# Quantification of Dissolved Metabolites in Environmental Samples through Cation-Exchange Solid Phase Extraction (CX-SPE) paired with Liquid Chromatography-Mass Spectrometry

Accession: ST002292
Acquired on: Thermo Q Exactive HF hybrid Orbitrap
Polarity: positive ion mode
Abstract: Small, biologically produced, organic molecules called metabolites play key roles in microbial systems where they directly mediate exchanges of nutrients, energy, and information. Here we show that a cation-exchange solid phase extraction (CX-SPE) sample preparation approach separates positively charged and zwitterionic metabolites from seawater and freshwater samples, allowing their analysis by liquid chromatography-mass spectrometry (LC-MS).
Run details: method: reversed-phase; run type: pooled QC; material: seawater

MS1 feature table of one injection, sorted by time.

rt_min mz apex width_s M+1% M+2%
7.80 113.060 7.8e4 4 - -
7.80 98.097 5.7e4 102 - -
7.80 148.019 2.2e5 84 - -
7.80 304.176 1.2e5 3 - -
7.80 181.048 1.0e5 14 - -
7.80 309.131 6.1e4 3 - -
7.80 141.959 5.3e4 23 - -
7.81 258.207 5.5e4 2 - -
7.82 478.151 5.2e4 9 - -
7.83 143.997 3.0e5 88 - -
7.83 225.094 2.7e5 3 - -
7.83 193.564 1.2e5 3 - -
7.84 111.021 3.7e5 9 - -
7.84 219.138 2.7e5 3 12 -
7.84 98.995 1.1e5 255 - -
7.84 270.153 6.0e4 3 - -
7.84 199.169 5.2e4 11 - -
7.85 116.002 1.8e5 123 - -
7.85 268.064 1.0e5 17 - -
7.85 169.977 9.1e4 172 - -
7.85 141.051 1.2e5 158 - -
7.85 320.165 5.3e4 11 - -
7.86 189.091 4.8e4 9 - -
7.87 225.091 6.9e4 4 - -
7.87 220.079 5.7e4 12 - -
7.87 262.238 8.2e4 14 - -
7.87 102.041 5.6e4 4 - -
7.87 183.989 4.8e4 12 - -
7.88 131.974 4.6e4 31 - -
7.88 129.555 4.5e4 7 - -
7.89 129.979 5.5e4 65 - -
7.89 195.138 9.1e4 4 - -
7.89 265.104 5.1e4 3 - -
7.90 272.186 2.7e5 3 15 -
7.90 300.217 1.9e5 3 17 -
7.90 208.596 8.6e4 3 - -
7.90 364.191 1.1e5 7 - -
7.90 299.183 4.6e4 4 - -
7.91 199.988 2.1e5 37 - -
7.92 111.021 3.4e5 3 - -
7.92 283.097 1.0e5 3 - -
7.92 255.944 9.7e4 196 - -
7.92 153.033 8.4e4 260 - -
7.92 222.565 4.5e4 2 - -
7.93 172.170 1.8e5 4 - -
7.93 193.564 1.6e5 4 21 -
7.93 186.185 1.2e5 4 - -
7.93 122.020 4.5e4 61 - -
7.94 227.983 5.0e4 51 - -
7.95 124.041 1.2e5 14 - -
7.95 266.173 1.2e5 6 - -
7.95 159.006 6.2e4 70 - -
7.95 180.175 5.7e4 4 - -
7.95 182.599 5.3e4 6 - -
7.95 116.107 5.3e4 68 - -
7.96 289.249 1.6e5 5 21 -
7.96 198.185 1.0e5 7 - -
7.96 341.121 5.5e4 3 - -
7.96 319.139 1.1e5 3 - -
7.96 364.197 9.6e4 3 - -
7.96 384.181 7.9e4 5 - -
7.96 115.958 5.5e4 71 - -
7.97 331.133 1.2e5 6 24 -
7.97 130.086 6.6e4 4 - -
7.97 292.223 1.9e5 3 14 -
7.97 306.026 1.3e5 6 - -
7.98 269.147 2.6e5 3 - -
7.98 247.165 2.5e5 3 13 -
7.98 231.159 6.8e4 3 - -
7.98 126.006 5.7e4 26 - -
7.99 207.986 4.9e4 53 - -
7.99 195.102 4.5e4 21 - -
8.01 190.050 1.3e5 14 - -
8.01 158.981 1.3e5 347 - -
8.01 268.155 1.1e5 7 - -
8.01 232.191 7.5e4 9 - -
8.01 172.052 4.6e4 5 - -
8.01 245.079 2.2e5 6 - -
8.01 192.565 1.0e5 4 - -
8.01 222.538 5.3e4 3 - -
8.02 179.107 1.4e5 5 - -
8.02 97.065 4.9e4 21 - -
8.02 421.049 1.5e5 10 28 38
8.02 319.133 7.9e4 6 - -
8.02 220.070 6.1e4 4 - -
8.03 111.021 3.6e5 11 - -
8.03 129.052 6.6e4 28 - -
8.05 98.513 2.3e5 336 - -
8.05 222.536 6.4e4 7 - -
8.05 227.203 4.8e4 8 - -
8.05 172.038 5.5e4 48 - -
8.06 211.054 1.1e5 3 - -
8.06 464.153 4.5e4 4 - -
8.06 264.106 4.5e4 4 - -
8.07 219.048 1.5e5 4 16 -
8.07 276.196 5.8e4 3 - -
8.08 178.991 6.1e4 69 - -
8.08 102.092 1.8e5 16 - -
8.08 94.547 7.4e4 3 - -
8.08 291.113 5.3e4 3 - -
8.08 235.076 5.0e4 3 - -
8.09 478.151 8.6e4 5 32 -
8.09 165.070 7.2e4 137 - -
8.09 252.244 1.6e5 10 - -
8.09 124.041 1.3e5 23 - -
8.09 331.191 8.8e4 4 - -
8.10 146.039 8.8e4 161 - -
8.10 243.102 4.6e4 11 - -
8.11 152.036 7.8e4 255 - -
8.11 321.113 6.4e4 4 - -
8.11 336.160 6.8e4 6 - -
8.11 174.995 5.2e4 71 - -
8.11 242.118 4.5e4 18 - -
8.12 284.128 1.0e5 11 - -
8.12 403.083 4.5e4 8 - -
8.12 616.147 4.8e4 2 - -
8.12 199.169 4.8e4 4 - -
8.13 267.207 6.8e4 14 - -
8.13 255.102 4.8e4 4 - -
8.13 378.170 4.6e4 7 - -
8.14 102.092 1.7e5 6 - -
8.14 245.118 6.5e4 3 - -
8.14 233.118 1.6e5 3 19 -
8.15 325.126 4.8e4 30 - -
8.15 101.985 1.1e5 233 - -
8.15 225.091 9.5e4 14 - -
8.15 315.149 9.2e4 6 - -
8.16 128.036 4.5e4 11 - -
8.16 102.042 7.4e4 3 - -
8.16 126.990 7.3e4 126 - -
8.16 268.882 5.1e4 22 - -
8.17 181.090 1.5e5 33 - -
8.17 142.123 5.4e4 16 - -
8.17 267.138 5.4e4 4 - -
8.17 239.164 2.0e5 3 14 -
8.17 284.222 7.8e4 3 - -
8.17 256.191 7.0e4 3 - -
8.17 222.537 6.3e4 5 - -
8.17 191.107 6.2e4 5 - -
8.17 283.142 5.3e4 26 - -
8.18 94.546 1.2e5 6 - -
8.18 182.033 7.6e4 260 - -
8.18 285.138 4.7e4 15 - -
8.19 305.207 6.8e4 84 - -
8.19 116.053 5.3e4 26 - -
8.19 92.523 5.1e4 10 - -
8.21 94.546 1.0e5 8 - -
8.22 111.021 3.3e5 16 - -
8.22 239.107 3.2e5 3 18 -
8.22 226.193 5.6e4 13 - -
8.22 297.113 5.2e4 3 - -
8.22 279.102 4.5e4 3 - -
8.23 200.570 5.8e4 3 - -
8.24 99.988 4.7e4 80 - -
8.25 102.092 1.8e5 9 - -
8.26 227.203 5.8e4 6 - -
8.27 448.249 8.2e4 4 42 -
8.28 195.994 8.6e4 118 - -
8.29 319.133 3.2e5 3 29 -
8.29 371.233 9.8e4 5 30 -
8.29 222.538 6.0e4 9 - -
8.29 277.180 5.9e4 6 - -
8.29 229.076 5.5e4 4 - -
8.30 470.233 6.8e4 6 - -
8.30 237.091 1.0e5 9 - -
8.30 421.049 7.1e4 6 - -
8.31 220.070 6.2e4 4 - -
8.31 102.041 6.9e4 4 - -
8.31 189.091 5.9e4 3 - -
8.32 255.102 1.2e5 3 - -
8.32 257.168 9.5e4 19 - -
8.34 350.175 7.4e4 5 - -
8.35 341.244 6.9e4 10 - -
8.35 320.165 5.3e4 12 - -
8.35 128.951 5.7e4 100 - -
8.36 102.027 6.5e4 3 - -
8.37 412.068 9.1e4 5 - -
8.37 275.164 1.7e5 6 22 -
8.37 209.077 1.2e5 36 - -
8.37 124.041 1.2e5 6 - -
8.37 266.885 5.7e4 46 - -
8.37 440.153 4.8e4 2 - -
8.38 392.134 2.3e5 5 21 -
8.38 460.195 8.8e4 10 - -
8.38 397.090 8.7e4 4 - -
8.38 233.118 4.5e4 6 - -
8.38 314.139 6.5e4 5 - -
8.38 342.134 6.2e4 5 - -
8.39 256.137 1.7e5 3 - -
8.39 420.166 1.4e5 5 30 -
8.40 200.572 3.3e5 3 24 -
8.40 284.168 2.9e5 3 18 -
8.40 199.988 2.0e5 5 - -
8.41 109.042 6.9e4 16 - -
8.41 135.044 5.2e4 41 - -
8.42 102.092 1.7e5 18 - -
8.42 274.257 5.3e4 9 - -
8.42 109.102 5.3e4 16 - -
8.42 229.180 5.0e4 9 - -
8.43 111.021 3.5e5 2 - -
